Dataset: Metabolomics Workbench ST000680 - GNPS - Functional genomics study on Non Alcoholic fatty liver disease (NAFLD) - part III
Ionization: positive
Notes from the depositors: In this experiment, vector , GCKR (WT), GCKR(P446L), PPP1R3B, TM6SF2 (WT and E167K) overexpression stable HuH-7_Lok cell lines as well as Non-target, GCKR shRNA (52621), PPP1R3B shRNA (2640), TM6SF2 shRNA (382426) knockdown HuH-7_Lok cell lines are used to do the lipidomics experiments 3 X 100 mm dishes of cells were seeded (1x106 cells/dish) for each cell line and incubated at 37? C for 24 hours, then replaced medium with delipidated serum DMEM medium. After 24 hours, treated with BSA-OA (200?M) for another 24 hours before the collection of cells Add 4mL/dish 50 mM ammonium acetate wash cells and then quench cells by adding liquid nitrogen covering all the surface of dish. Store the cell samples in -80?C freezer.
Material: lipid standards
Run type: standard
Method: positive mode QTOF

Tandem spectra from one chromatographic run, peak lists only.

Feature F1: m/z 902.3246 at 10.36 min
m/z 596.855 3, 597.859 46, 598.864 4, 612.882 2, 613.890 20, 614.899 2, 902.323 100.

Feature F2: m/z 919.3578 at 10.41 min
m/z 612.886 9, 613.889 55, 614.893 71, 615.901 13, 916.414 3, 919.351 100.

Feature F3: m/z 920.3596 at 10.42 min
m/z 612.882 2, 613.891 22, 614.894 42, 615.897 45, 616.902 4, 917.412 1, 920.349 100.

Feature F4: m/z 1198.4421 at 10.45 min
m/z 301.140 3, 614.894 3, 615.896 3, 918.278 2, 919.299 11, 919.378 5, 920.283 100, 1198.438 41.

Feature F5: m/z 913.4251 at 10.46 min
m/z 607.848 9, 608.859 87, 609.866 100, 610.871 87, 611.878 60, 612.884 36, 613.886 17, 614.895 2.

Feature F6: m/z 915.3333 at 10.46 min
m/z 609.864 6, 610.872 46, 611.878 48, 612.884 33, 613.890 13, 614.891 2, 912.418 1, 915.331 100.

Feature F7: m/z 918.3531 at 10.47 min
m/z 612.885 24, 613.890 92, 614.897 25, 915.413 2, 918.348 100.

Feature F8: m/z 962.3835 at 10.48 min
m/z 59.064 21, 614.878 88, 614.907 83, 652.904 32, 653.896 32, 902.309 100.

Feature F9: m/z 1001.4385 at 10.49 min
m/z 102.130 27, 613.884 4, 916.282 22, 919.286 100, 920.318 4.

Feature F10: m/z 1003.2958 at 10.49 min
m/z 102.131 3, 918.254 14, 918.293 13, 921.299 100, 1003.289 90.

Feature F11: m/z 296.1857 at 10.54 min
m/z 121.028 3, 149.023 100, 205.085 21, 279.158 25.

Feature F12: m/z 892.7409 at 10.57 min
m/z 295.061 5, 323.096 16, 547.339 3, 575.374 31, 593.406 3, 760.652 3, 799.621 3, 815.621 12, 815.653 10, 827.656 93, 845.669 7, 845.712 2, 857.704 100, 875.694 13, 875.733 10, 892.750 87.

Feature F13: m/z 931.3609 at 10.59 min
m/z 610.866 8, 611.871 8, 611.891 2, 611.902 1, 612.883 5, 613.901 2, 625.504 1, 626.897 16, 627.901 12, 628.901 6, 628.924 5, 628.949 1, 629.893 2, 629.926 5, 630.919 1, 631.935 1, 632.556 1, 642.933 1, 649.500 1, 649.544 1, 931.356 100.

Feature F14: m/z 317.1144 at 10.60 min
m/z 55.062 1, 98.979 4, 128.953 2, 158.081 1, 231.952 2, 246.240 1, 256.960 16, 282.244 5, 298.900 2, 300.254 1, 317.115 100.

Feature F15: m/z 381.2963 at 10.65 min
m/z 60.084 4, 102.127 100, 103.087 2, 103.132 40, 149.020 2, 279.093 3, 381.291 83.

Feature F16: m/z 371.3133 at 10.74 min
m/z 59.063 37, 88.113 21, 101.066 8, 102.131 11, 129.054 68, 147.068 14, 228.004 10, 241.179 27, 244.994 11, 248.869 9, 252.902 10, 259.186 22, 259.194 12, 266.990 20, 268.259 9, 268.985 13, 302.159 7, 310.930 12, 310.970 10, 353.283 8, 355.073 8, 371.316 100.

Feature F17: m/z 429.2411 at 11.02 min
m/z 88.120 1, 102.125 4, 103.132 1, 116.146 1, 269.029 2, 295.196 2, 309.198 5, 311.041 1, 368.866 3, 368.948 4, 368.985 11, 369.011 4, 369.188 5, 369.207 3, 369.251 5, 371.163 18, 383.326 8, 383.335 9, 429.241 100.

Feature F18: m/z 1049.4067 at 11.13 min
m/z 924.321 17, 924.350 9, 1049.410 100.

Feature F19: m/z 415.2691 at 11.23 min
m/z 88.113 2, 89.113 1, 102.128 1, 119.084 10, 142.084 3, 149.018 1, 245.028 3, 292.865 2, 295.200 3, 302.138 5, 303.133 2, 354.955 3, 355.143 1, 357.143 10, 379.924 1, 415.271 100.

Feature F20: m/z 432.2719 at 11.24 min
m/z 88.112 3, 89.062 7, 102.130 6, 107.087 12, 119.085 41, 133.086 8, 135.079 12, 147.062 5, 154.097 2, 154.120 25, 265.168 3, 281.134 7, 301.138 12, 415.211 100, 415.253 22, 432.272 60.

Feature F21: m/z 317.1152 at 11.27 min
m/z 88.113 2, 89.116 3, 98.978 3, 102.129 1, 128.950 4, 210.988 1, 229.058 1, 256.969 10, 275.153 2, 282.212 1, 282.250 2, 299.258 2, 300.296 1, 317.115 100.

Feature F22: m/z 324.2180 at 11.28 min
m/z 86.096 3, 102.130 2, 107.966 2, 149.023 61, 205.084 29, 217.123 2, 264.035 5, 279.157 52, 282.942 3, 283.037 2, 289.197 2, 306.202 1, 307.264 2, 324.217 100.

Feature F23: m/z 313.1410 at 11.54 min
m/z 65.041 3, 91.055 70, 105.030 6, 121.030 4, 149.023 100, 192.909 2, 205.084 23, 229.933 2, 239.072 10, 252.999 4, 263.241 4, 269.030 8, 269.045 3, 281.246 5, 295.259 2, 296.185 9, 296.224 3.

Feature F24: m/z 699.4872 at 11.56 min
m/z 416.942 1, 421.311 1, 579.535 18, 601.508 28, 699.493 100.

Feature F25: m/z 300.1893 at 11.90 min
m/z 81.068 5, 88.113 17, 96.951 4, 102.129 10, 130.940 11, 133.086 10, 180.977 18, 187.001 18, 188.008 11, 197.949 12, 239.997 37, 244.068 6, 247.165 6, 258.955 14, 265.181 32, 265.206 8, 265.226 13, 265.248 23, 282.252 9, 283.181 100, 283.217 22, 283.261 43.

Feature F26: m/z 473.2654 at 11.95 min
m/z 59.063 13, 88.114 3, 195.065 3, 210.990 4, 226.991 9, 249.037 4, 301.143 13, 308.946 5, 327.942 3, 353.140 4, 357.147 5, 411.011 4, 412.944 5, 413.012 3, 413.039 5, 413.267 64, 414.272 15, 415.117 4, 438.935 3, 454.912 3, 455.339 4, 473.264 100.

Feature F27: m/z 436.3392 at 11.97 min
m/z 88.114 2, 149.022 40, 167.033 6, 217.055 9, 235.060 3, 261.041 19, 261.145 6, 262.989 4, 271.972 3, 279.154 3, 348.046 5, 354.278 3, 357.935 6, 375.962 4, 375.993 4, 377.127 49, 378.132 2, 391.281 55, 395.103 4, 419.328 5, 419.358 3, 436.340 100.

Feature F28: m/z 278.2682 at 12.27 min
m/z 98.976 16, 149.023 100, 158.012 40, 205.086 49, 218.034 3, 218.068 6, 243.123 2.

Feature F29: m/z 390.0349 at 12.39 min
m/z 88.112 4, 149.024 37, 167.031 7, 276.891 42, 294.906 31, 294.920 5, 349.064 5, 355.285 100.

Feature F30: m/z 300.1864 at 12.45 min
m/z 69.071 7, 88.113 19, 123.113 8, 130.939 13, 139.982 7, 185.147 7, 187.003 22, 195.180 10, 197.946 6, 198.903 6, 239.994 41, 244.068 13, 258.955 9, 265.124 8, 265.177 17, 265.211 20, 265.255 16, 282.242 9, 283.143 11, 283.182 100, 283.221 21, 283.258 44.
